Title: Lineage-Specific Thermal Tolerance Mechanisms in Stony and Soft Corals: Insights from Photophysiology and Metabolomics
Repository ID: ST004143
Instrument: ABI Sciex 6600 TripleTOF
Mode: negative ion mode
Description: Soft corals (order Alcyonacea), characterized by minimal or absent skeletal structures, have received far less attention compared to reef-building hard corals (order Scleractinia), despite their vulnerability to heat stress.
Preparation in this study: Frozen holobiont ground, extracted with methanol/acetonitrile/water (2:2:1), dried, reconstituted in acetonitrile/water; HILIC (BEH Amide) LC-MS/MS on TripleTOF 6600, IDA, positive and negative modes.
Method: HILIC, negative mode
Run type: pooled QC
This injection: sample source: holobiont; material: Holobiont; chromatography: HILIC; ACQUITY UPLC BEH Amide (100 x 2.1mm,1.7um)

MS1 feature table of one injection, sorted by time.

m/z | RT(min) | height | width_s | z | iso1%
257.227 | 1.00 | 7.7e3 | 3 | - | -
487.098 | 1.00 | 7.3e3 | 6 | - | -
703.196 | 1.00 | 7.0e3 | 15 | - | -
330.928 | 1.00 | 4.9e3 | 6 | - | -
571.245 | 1.00 | 4.8e3 | 4 | - | -
368.016 | 1.01 | 1.9e4 | 15 | - | -
463.132 | 1.01 | 1.2e4 | 4 | - | -
465.131 | 1.01 | 1.0e4 | 5 | - | -
155.071 | 1.01 | 9.7e3 | 6 | - | -
479.199 | 1.01 | 8.5e3 | 3 | - | -
236.093 | 1.01 | 8.4e3 | 9 | - | -
481.197 | 1.01 | 6.9e3 | 5 | - | -
383.279 | 1.01 | 6.3e3 | 10 | - | -
485.228 | 1.01 | 3.9e3 | 10 | - | -
256.997 | 1.01 | 3.4e3 | 8 | - | -
401.150 | 1.01 | 3.0e3 | 3 | - | -
350.203 | 1.01 | 2.7e3 | 8 | - | -
511.288 | 1.02 | 2.5e4 | 5 | 1 | 25
571.310 | 1.02 | 2.4e4 | 5 | 1 | 31
509.275 | 1.02 | 1.5e4 | 6 | 1 | 26
890.566 | 1.02 | 1.4e4 | 8 | 1 | 55
569.297 | 1.02 | 1.0e4 | 8 | 1 | 42
888.556 | 1.02 | 6.2e3 | 10 | - | -
273.056 | 1.02 | 5.6e3 | 9 | - | -
474.212 | 1.02 | 4.8e3 | 14 | - | -
341.211 | 1.02 | 3.6e3 | 7 | - | -
527.251 | 1.02 | 3.3e3 | 17 | - | -
318.070 | 1.02 | 3.0e3 | 5 | - | -
299.201 | 1.03 | 1.7e4 | 5 | 1 | 22
393.227 | 1.03 | 1.7e4 | 5 | - | -
348.262 | 1.03 | 1.4e4 | 5 | - | -
399.273 | 1.03 | 9.1e3 | 4 | - | -
630.319 | 1.03 | 5.5e3 | 5 | - | -
862.539 | 1.03 | 5.2e3 | 6 | - | -
725.529 | 1.03 | 3.7e3 | 16 | - | -
721.500 | 1.03 | 3.5e3 | 11 | - | -
367.024 | 1.03 | 3.2e3 | 8 | - | -
143.107 | 1.03 | 3.2e3 | 3 | - | -
884.601 | 1.04 | 1.9e4 | 30 | 1 | 49
826.593 | 1.04 | 1.5e4 | 12 | 1 | 53
129.055 | 1.04 | 7.9e3 | 12 | - | -
324.039 | 1.04 | 7.5e3 | 13 | - | -
830.580 | 1.04 | 7.2e3 | 7 | 1 | 45
828.609 | 1.04 | 7.1e3 | 10 | - | -
911.580 | 1.04 | 6.3e3 | 25 | - | -
621.388 | 1.04 | 6.1e3 | 8 | - | -
759.518 | 1.04 | 5.9e3 | 11 | - | -
860.603 | 1.04 | 5.5e3 | 11 | - | -
824.576 | 1.04 | 4.7e3 | 8 | - | -
293.133 | 1.04 | 4.7e3 | 9 | - | -
858.600 | 1.04 | 4.4e3 | 7 | - | -
235.134 | 1.04 | 4.0e3 | 3 | - | -
226.307 | 1.04 | 4.0e3 | 9 | - | -
802.555 | 1.04 | 3.9e3 | 5 | - | -
862.614 | 1.04 | 3.8e3 | 20 | - | -
373.070 | 1.04 | 3.2e3 | 8 | - | -
804.554 | 1.04 | 3.2e3 | 4 | - | -
667.205 | 1.04 | 2.9e3 | 6 | - | -
96.960 | 1.04 | 2.8e3 | 7 | - | -
865.514 | 1.05 | 3.3e4 | 12 | 1 | 50
912.631 | 1.05 | 1.6e4 | 29 | 1 | 51
241.072 | 1.05 | 1.4e4 | 5 | - | -
854.625 | 1.05 | 9.7e3 | 9 | 1 | 60
832.575 | 1.05 | 8.5e3 | 11 | - | -
928.669 | 1.05 | 8.3e3 | 8 | 1 | 49
810.644 | 1.05 | 7.7e3 | 7 | - | -
882.585 | 1.05 | 5.3e3 | 31 | 1 | 56
997.555 | 1.05 | 5.1e3 | 8 | - | -
926.650 | 1.05 | 4.9e3 | 5 | - | -
357.206 | 1.05 | 4.9e3 | 19 | - | -
910.615 | 1.05 | 4.6e3 | 30 | - | -
808.626 | 1.05 | 4.2e3 | 5 | - | -
834.586 | 1.05 | 4.1e3 | 12 | - | -
269.212 | 1.05 | 3.8e3 | 4 | - | -
175.008 | 1.05 | 3.7e3 | 24 | - | -
816.575 | 1.05 | 3.2e3 | 8 | - | -
572.270 | 1.06 | 1.1e4 | 6 | - | -
407.127 | 1.06 | 5.6e3 | 22 | - | -
125.060 | 1.06 | 5.4e3 | 13 | - | -
991.558 | 1.06 | 5.0e3 | 5 | - | -
846.614 | 1.06 | 4.7e3 | 9 | - | -
939.610 | 1.06 | 4.1e3 | 20 | - | -
498.118 | 1.06 | 3.8e3 | 7 | - | -
1018.577 | 1.06 | 3.3e3 | 7 | - | -
222.078 | 1.06 | 2.8e3 | 7 | - | -
254.069 | 1.06 | 2.4e3 | 5 | - | -
97.029 | 1.07 | 2.1e4 | 45 | - | -
171.049 | 1.07 | 1.0e4 | 37 | - | -
286.091 | 1.07 | 8.5e3 | 13 | - | -
381.094 | 1.07 | 6.4e3 | 20 | - | -
293.176 | 1.07 | 6.3e3 | 13 | - | -
272.102 | 1.07 | 4.8e3 | 15 | - | -
844.600 | 1.07 | 4.6e3 | 7 | - | -
159.029 | 1.07 | 3.6e3 | 15 | - | -
340.067 | 1.07 | 3.5e3 | 4 | - | -
312.002 | 1.07 | 3.5e3 | 4 | - | -
339.196 | 1.07 | 3.3e3 | 5 | - | -
219.175 | 1.07 | 3.3e3 | 23 | - | -
359.114 | 1.07 | 3.2e3 | 4 | - | -
154.051 | 1.07 | 3.2e3 | 5 | - | -
76.970 | 1.07 | 3.2e3 | 6 | - | -
126.056 | 1.07 | 3.1e3 | 12 | - | -
439.195 | 1.07 | 2.9e3 | 5 | - | -
199.060 | 1.07 | 2.6e3 | 7 | - | -
194.046 | 1.07 | 2.5e3 | 11 | - | -
169.015 | 1.09 | 1.9e4 | 13 | - | -
208.020 | 1.09 | 9.5e3 | 39 | - | -
115.040 | 1.09 | 6.0e3 | 51 | - | -
219.064 | 1.09 | 5.8e3 | 3 | - | -
125.928 | 1.09 | 4.1e3 | 47 | - | -
212.006 | 1.09 | 3.9e3 | 7 | - | -
818.582 | 1.09 | 3.8e3 | 5 | - | -
232.065 | 1.09 | 3.7e3 | 5 | - | -
247.134 | 1.09 | 2.7e3 | 3 | - | -
681.343 | 1.09 | 2.7e3 | 6 | - | -
353.100 | 1.09 | 2.6e3 | 7 | - | -
645.359 | 1.09 | 2.5e3 | 5 | - | -
177.033 | 1.10 | 1.1e4 | 13 | - | -
900.640 | 1.10 | 7.1e3 | 9 | 1 | 48
837.483 | 1.10 | 6.5e3 | 11 | - | -
782.612 | 1.10 | 6.3e3 | 7 | - | -
596.443 | 1.10 | 5.2e3 | 11 | - | -
184.134 | 1.10 | 4.8e3 | 17 | - | -
195.077 | 1.10 | 4.6e3 | 9 | - | -
526.190 | 1.10 | 4.2e3 | 11 | - | -
313.100 | 1.10 | 4.2e3 | 11 | - | -
593.355 | 1.10 | 4.0e3 | 14 | - | -
833.589 | 1.10 | 3.6e3 | 6 | - | -
122.024 | 1.10 | 3.5e3 | 8 | - | -
172.025 | 1.10 | 3.1e3 | 17 | - | -
221.117 | 1.10 | 2.9e3 | 7 | - | -
271.206 | 1.10 | 2.4e3 | 7 | - | -
219.102 | 1.10 | 2.4e3 | 9 | - | -
562.313 | 1.11 | 3.6e4 | 13 | 1 | 32
245.033 | 1.11 | 2.4e4 | 11 | - | -
405.127 | 1.11 | 1.7e4 | 5 | - | -
566.326 | 1.11 | 1.6e4 | 7 | - | -
839.496 | 1.11 | 1.4e4 | 13 | 1 | 50
271.227 | 1.11 | 1.2e4 | 8 | - | -
277.116 | 1.11 | 1.1e4 | 9 | - | -
278.104 | 1.11 | 9.8e3 | 14 | - | -
237.033 | 1.11 | 9.4e3 | 17 | - | -
265.104 | 1.11 | 7.3e3 | 9 | - | -
190.087 | 1.11 | 6.1e3 | 9 | - | -
566.216 | 1.11 | 6.0e3 | 29 | - | -
346.097 | 1.11 | 5.7e3 | 10 | - | -
182.999 | 1.11 | 5.6e3 | 13 | - | -
169.085 | 1.11 | 4.2e3 | 12 | - | -
245.092 | 1.11 | 3.3e3 | 13 | - | -
327.997 | 1.11 | 3.1e3 | 9 | - | -
553.267 | 1.11 | 3.0e3 | 5 | - | -
222.041 | 1.11 | 2.8e3 | 3 | - | -
479.121 | 1.11 | 2.8e3 | 8 | - | -
150.022 | 1.11 | 2.6e3 | 4 | - | -
83.014 | 1.11 | 2.5e3 | 8 | - | -
168.030 | 1.11 | 2.4e3 | 3 | - | -
239.050 | 1.12 | 2.4e4 | 17 | - | -
395.145 | 1.12 | 1.4e4 | 9 | 1 | 19
99.925 | 1.12 | 9.7e3 | 57 | - | -
373.103 | 1.12 | 8.0e3 | 44 | - | -
337.136 | 1.12 | 4.7e3 | 7 | - | -
323.080 | 1.12 | 3.8e3 | 6 | - | -
621.273 | 1.12 | 2.6e3 | 5 | - | -
554.164 | 1.13 | 1.0e4 | 15 | - | -
553.178 | 1.13 | 8.7e3 | 11 | - | -
506.274 | 1.13 | 7.9e3 | 9 | - | -
144.038 | 1.13 | 6.0e3 | 52 | - | -
309.133 | 1.13 | 3.7e3 | 9 | - | -
500.228 | 1.13 | 3.3e3 | 9 | - | -
565.213 | 1.14 | 2.3e4 | 30 | - | -
188.002 | 1.14 | 2.1e4 | 19 | - | -
713.251 | 1.14 | 1.0e4 | 13 | 1 | 34
305.107 | 1.14 | 8.9e3 | 28 | - | -
453.248 | 1.14 | 6.3e3 | 9 | - | -
475.228 | 1.14 | 5.4e3 | 9 | - | -
725.362 | 1.14 | 4.6e3 | 9 | - | -
220.146 | 1.14 | 3.7e3 | 33 | - | -
223.097 | 1.14 | 3.0e3 | 7 | - | -
220.065 | 1.14 | 3.0e3 | 9 | - | -
119.976 | 1.14 | 2.5e3 | 7 | - | -
337.236 | 1.15 | 4.0e4 | 18 | 1 | 20
171.077 | 1.15 | 9.5e3 | 9 | - | -
594.342 | 1.15 | 6.7e3 | 11 | - | -
515.132 | 1.15 | 6.2e3 | 17 | - | -
192.033 | 1.15 | 4.0e3 | 19 | - | -
600.295 | 1.15 | 3.5e3 | 7 | - | -
371.196 | 1.15 | 3.2e3 | 6 | - | -
203.034 | 1.15 | 3.0e3 | 15 | - | -
332.194 | 1.15 | 2.4e3 | 7 | - | -
367.211 | 1.16 | 3.0e4 | 9 | 1 | 23
358.120 | 1.16 | 1.5e4 | 24 | - | -
137.060 | 1.16 | 7.8e3 | 14 | - | -
228.123 | 1.16 | 5.7e3 | 19 | - | -
207.044 | 1.16 | 5.5e3 | 20 | - | -
119.023 | 1.16 | 4.6e3 | 28 | - | -
237.086 | 1.16 | 3.6e3 | 15 | - | -
227.201 | 1.16 | 3.3e3 | 21 | - | -
405.276 | 1.18 | 4.3e4 | 12 | 1 | 24
813.481 | 1.18 | 3.7e4 | 11 | 1 | 43
637.266 | 1.18 | 5.0e3 | 7 | - | -
218.045 | 1.18 | 4.2e3 | 15 | - | -
811.467 | 1.18 | 4.1e3 | 6 | - | -
341.097 | 1.18 | 3.3e3 | 7 | - | -
725.215 | 1.18 | 3.2e3 | 9 | - | -
369.088 | 1.18 | 2.8e3 | 4 | - | -
107.061 | 1.18 | 2.3e3 | 5 | - | -
817.513 | 1.19 | 3.3e4 | 12 | 1 | 49
292.122 | 1.19 | 1.8e4 | 15 | - | -
349.237 | 1.19 | 4.6e3 | 10 | - | -
408.119 | 1.19 | 3.8e3 | 6 | - | -
89.024 | 1.20 | 3.7e4 | 29 | - | -
403.261 | 1.20 | 8.7e3 | 10 | - | -
755.291 | 1.20 | 4.7e3 | 7 | - | -
346.093 | 1.20 | 4.0e3 | 5 | - | -
336.091 | 1.20 | 3.1e3 | 5 | - | -
243.018 | 1.20 | 2.9e3 | 3 | - | -
771.517 | 1.21 | 3.1e4 | 9 | - | -
124.040 | 1.21 | 1.5e4 | 17 | - | -
494.176 | 1.21 | 9.0e3 | 14 | 1 | 31
844.583 | 1.21 | 7.8e3 | 9 | 1 | 63
148.040 | 1.21 | 6.6e3 | 20 | - | -
787.465 | 1.21 | 6.1e3 | 7 | - | -
612.240 | 1.21 | 5.9e3 | 7 | - | -
281.114 | 1.21 | 5.2e3 | 14 | - | -
823.549 | 1.21 | 4.7e3 | 9 | - | -
726.549 | 1.21 | 4.4e3 | 9 | - | -
430.117 | 1.21 | 4.2e3 | 18 | - | -
673.242 | 1.21 | 4.1e3 | 5 | - | -
72.993 | 1.21 | 3.2e3 | 22 | - | -
262.067 | 1.21 | 3.2e3 | 8 | - | -
541.204 | 1.21 | 3.2e3 | 4 | - | -
391.215 | 1.21 | 2.8e3 | 7 | - | -
700.257 | 1.21 | 2.7e3 | 4 | - | -
147.029 | 1.21 | 2.7e3 | 9 | - | -
416.132 | 1.21 | 2.6e3 | 7 | - | -
556.176 | 1.21 | 2.5e3 | 6 | - | -
206.022 | 1.22 | 2.8e4 | 40 | - | -
208.062 | 1.22 | 1.7e4 | 10 | - | -
769.495 | 1.22 | 1.2e4 | 11 | 1 | 37
789.480 | 1.22 | 1.1e4 | 9 | 1 | 45
141.055 | 1.22 | 8.5e3 | 7 | - | -
215.103 | 1.22 | 6.5e3 | 12 | - | -
511.174 | 1.22 | 6.5e3 | 26 | - | -
785.451 | 1.22 | 5.4e3 | 12 | - | -
621.435 | 1.22 | 4.8e3 | 7 | - | -
291.083 | 1.22 | 4.4e3 | 8 | - | -
293.210 | 1.22 | 4.4e3 | 3 | - | -
831.573 | 1.22 | 4.1e3 | 9 | - | -
209.060 | 1.22 | 3.9e3 | 13 | - | -
414.184 | 1.22 | 3.1e3 | 6 | - | -
492.159 | 1.22 | 2.9e3 | 9 | - | -
164.071 | 1.22 | 2.9e3 | 3 | - | -
150.056 | 1.22 | 2.8e3 | 13 | - | -
415.179 | 1.22 | 2.7e3 | 3 | - | -
743.495 | 1.23 | 2.7e4 | 11 | 1 | 47
118.023 | 1.23 | 2.0e4 | 29 | - | -
254.103 | 1.23 | 9.8e3 | 7 | - | -
379.150 | 1.23 | 5.4e3 | 5 | - | -
170.996 | 1.23 | 5.3e3 | 12 | - | -
380.060 | 1.23 | 4.0e3 | 11 | - | -
253.055 | 1.23 | 3.4e3 | 14 | - | -
755.493 | 1.23 | 2.7e3 | 5 | - | -
116.654 | 1.23 | 2.6e3 | 12 | - | -
254.068 | 1.23 | 2.5e3 | 6 | - | -
199.133 | 1.24 | 2.4e4 | 7 | 1 | 13
429.114 | 1.24 | 1.9e4 | 16 | - | -
233.041 | 1.24 | 1.7e4 | 39 | - | -
218.034 | 1.24 | 7.6e3 | 5 | - | -
275.068 | 1.24 | 7.2e3 | 17 | - | -
217.144 | 1.24 | 6.4e3 | 5 | - | -
100.004 | 1.24 | 6.3e3 | 28 | - | -
140.035 | 1.24 | 5.7e3 | 39 | - | -
876.602 | 1.24 | 3.4e3 | 8 | - | -
566.311 | 1.25 | 2.8e4 | 10 | 1 | 23
246.076 | 1.25 | 2.0e4 | 21 | 1 | 19
413.179 | 1.25 | 1.5e4 | 9 | - | -
830.570 | 1.25 | 9.1e3 | 11 | - | -
796.518 | 1.25 | 8.3e3 | 9 | - | -
779.499 | 1.25 | 4.2e3 | 11 | - | -
369.083 | 1.25 | 3.5e3 | 13 | - | -
274.091 | 1.25 | 3.4e3 | 15 | - | -
184.061 | 1.25 | 2.4e3 | 7 | - | -
858.603 | 1.25 | 2.4e3 | 5 | - | -
548.296 | 1.26 | 2.3e4 | 12 | 1 | 38
991.555 | 1.26 | 5.3e3 | 10 | - | -
139.040 | 1.26 | 3.0e3 | 15 | - | -
291.196 | 1.28 | 1.7e4 | 5 | - | -
379.248 | 1.28 | 1.6e4 | 25 | 1 | 20
304.101 | 1.28 | 1.4e4 | 32 | - | -
273.185 | 1.28 | 7.2e3 | 5 | - | -
300.039 | 1.28 | 6.0e3 | 17 | - | -
408.114 | 1.28 | 5.2e3 | 7 | - | -
581.207 | 1.28 | 3.8e3 | 7 | - | -
270.080 | 1.28 | 3.3e3 | 9 | - | -
602.241 | 1.28 | 3.1e3 | 3 | - | -
79.957 | 1.28 | 3.0e3 | 34 | - | -
454.151 | 1.28 | 2.9e3 | 13 | - | -
127.998 | 1.28 | 2.7e3 | 9 | - | -
223.072 | 1.29 | 3.0e4 | 26 | 1 | 10
761.450 | 1.29 | 2.5e4 | 13 | 1 | 46
510.172 | 1.29 | 2.0e4 | 33 | - | -
347.186 | 1.29 | 1.5e4 | 24 | - | -
258.061 | 1.29 | 1.5e4 | 44 | 1 | 23
219.052 | 1.29 | 1.3e4 | 51 | - | -
394.122 | 1.29 | 1.2e4 | 23 | - | -
231.069 | 1.29 | 1.1e4 | 23 | - | -
285.073 | 1.29 | 1.0e4 | 23 | - | -
273.086 | 1.29 | 1.0e4 | 21 | - | -
411.237 | 1.29 | 7.9e3 | 9 | - | -
204.067 | 1.29 | 4.3e3 | 26 | - | -
262.070 | 1.29 | 4.2e3 | 16 | - | -
391.138 | 1.29 | 3.9e3 | 10 | - | -
763.039 | 1.29 | 3.6e3 | 9 | - | -
245.056 | 1.29 | 3.5e3 | 28 | - | -
435.286 | 1.29 | 3.4e3 | 5 | - | -
373.200 | 1.29 | 3.3e3 | 18 | - | -
761.033 | 1.29 | 3.1e3 | 8 | - | -
219.005 | 1.29 | 3.0e3 | 17 | - | -
364.256 | 1.29 | 2.9e3 | 5 | - | -
221.080 | 1.29 | 2.9e3 | 8 | - | -
652.264 | 1.29 | 2.8e3 | 8 | - | -
403.134 | 1.30 | 1.5e4 | 18 | - | -
905.489 | 1.30 | 5.5e3 | 9 | - | -
480.160 | 1.30 | 4.1e3 | 14 | - | -
352.083 | 1.30 | 3.4e3 | 11 | - | -
903.476 | 1.30 | 3.3e3 | 7 | - | -
725.528 | 1.30 | 2.5e3 | 5 | - | -
264.087 | 1.31 | 4.1e4 | 18 | - | -
365.196 | 1.31 | 4.0e4 | 7 | 1 | 22
267.062 | 1.31 | 2.7e4 | 32 | - | -
269.077 | 1.31 | 2.1e4 | 38 | - | -
163.018 | 1.31 | 1.8e4 | 24 | - | -
136.007 | 1.31 | 1.4e4 | 24 | - | -
250.071 | 1.31 | 1.4e4 | 28 | - | -
294.137 | 1.31 | 5.0e3 | 27 | - | -
117.928 | 1.31 | 4.3e3 | 43 | - | -
218.012 | 1.31 | 3.1e3 | 5 | - | -
573.175 | 1.31 | 2.7e3 | 10 | - | -
711.346 | 1.31 | 2.3e3 | 4 | - | -
735.434 | 1.31 | 2.2e3 | 3 | - | -
116.929 | 1.32 | 3.3e4 | 64 | - | -
242.066 | 1.32 | 2.3e4 | 21 | - | -
214.072 | 1.32 | 2.1e4 | 17 | - | -
747.517 | 1.32 | 9.8e3 | 11 | - | -
265.098 | 1.32 | 9.8e3 | 4 | - | -
453.149 | 1.32 | 9.4e3 | 19 | - | -
218.032 | 1.32 | 9.0e3 | 8 | - | -
138.056 | 1.32 | 7.7e3 | 21 | - | -
235.047 | 1.32 | 7.7e3 | 26 | - | -
186.041 | 1.32 | 6.2e3 | 36 | - | -
141.019 | 1.32 | 5.2e3 | 22 | - | -
178.050 | 1.32 | 4.1e3 | 17 | - | -
168.030 | 1.32 | 2.7e3 | 10 | - | -
83.014 | 1.32 | 2.6e3 | 10 | - | -
543.137 | 1.32 | 2.5e3 | 4 | - | -
76.970 | 1.32 | 2.5e3 | 9 | - | -
737.450 | 1.33 | 4.2e4 | 14 | 1 | 43
581.175 | 1.33 | 1.3e4 | 15 | 1 | 27
344.061 | 1.33 | 8.4e3 | 29 | - | -
233.154 | 1.33 | 5.8e3 | 92 | - | -
239.064 | 1.33 | 4.7e3 | 9 | - | -
245.023 | 1.33 | 4.6e3 | 6 | - | -
407.255 | 1.33 | 4.3e3 | 14 | - | -
158.120 | 1.33 | 2.6e3 | 9 | - | -
580.323 | 1.34 | 2.5e4 | 13 | 1 | 32
572.172 | 1.34 | 8.7e3 | 20 | - | -
98.025 | 1.34 | 7.8e3 | 34 | - | -
863.483 | 1.34 | 6.3e3 | 11 | - | -
547.230 | 1.34 | 5.3e3 | 5 | - | -
393.221 | 1.34 | 4.4e3 | 12 | - | -
403.098 | 1.34 | 3.9e3 | 6 | - | -
359.118 | 1.34 | 3.7e3 | 18 | - | -
287.163 | 1.34 | 3.7e3 | 22 | - | -
1019.575 | 1.34 | 3.5e3 | 9 | - | -
232.025 | 1.34 | 3.1e3 | 5 | - | -
278.054 | 1.35 | 6.8e3 | 9 | - | -
359.113 | 1.35 | 3.8e3 | 7 | - | -
343.084 | 1.35 | 3.7e3 | 4 | - | -
186.113 | 1.35 | 3.4e3 | 13 | - | -
746.507 | 1.35 | 3.3e3 | 16 | - | -
395.124 | 1.35 | 2.9e3 | 9 | - | -
392.210 | 1.36 | 6.6e3 | 21 | - | -
313.180 | 1.36 | 3.2e3 | 5 | - | -
381.190 | 1.36 | 2.6e3 | 9 | - | -
331.191 | 1.38 | 2.1e4 | 8 | 1 | 21
383.108 | 1.38 | 8.4e3 | 58 | - | -
255.045 | 1.38 | 8.4e3 | 15 | - | -
397.185 | 1.38 | 6.8e3 | 13 | - | -
992.577 | 1.38 | 6.8e3 | 7 | - | -
221.062 | 1.38 | 3.5e3 | 11 | - | -
539.148 | 1.38 | 3.3e3 | 9 | - | -
270.977 | 1.38 | 2.7e3 | 4 | - | -
166.050 | 1.39 | 1.4e4 | 28 | - | -
309.205 | 1.39 | 1.0e4 | 16 | - | -
281.072 | 1.39 | 5.8e3 | 25 | - | -
272.128 | 1.39 | 5.5e3 | 6 | - | -
151.040 | 1.39 | 4.4e3 | 7 | - | -
578.309 | 1.39 | 3.6e3 | 11 | - | -
282.067 | 1.39 | 3.3e3 | 6 | - | -
914.580 | 1.39 | 3.1e3 | 6 | - | -
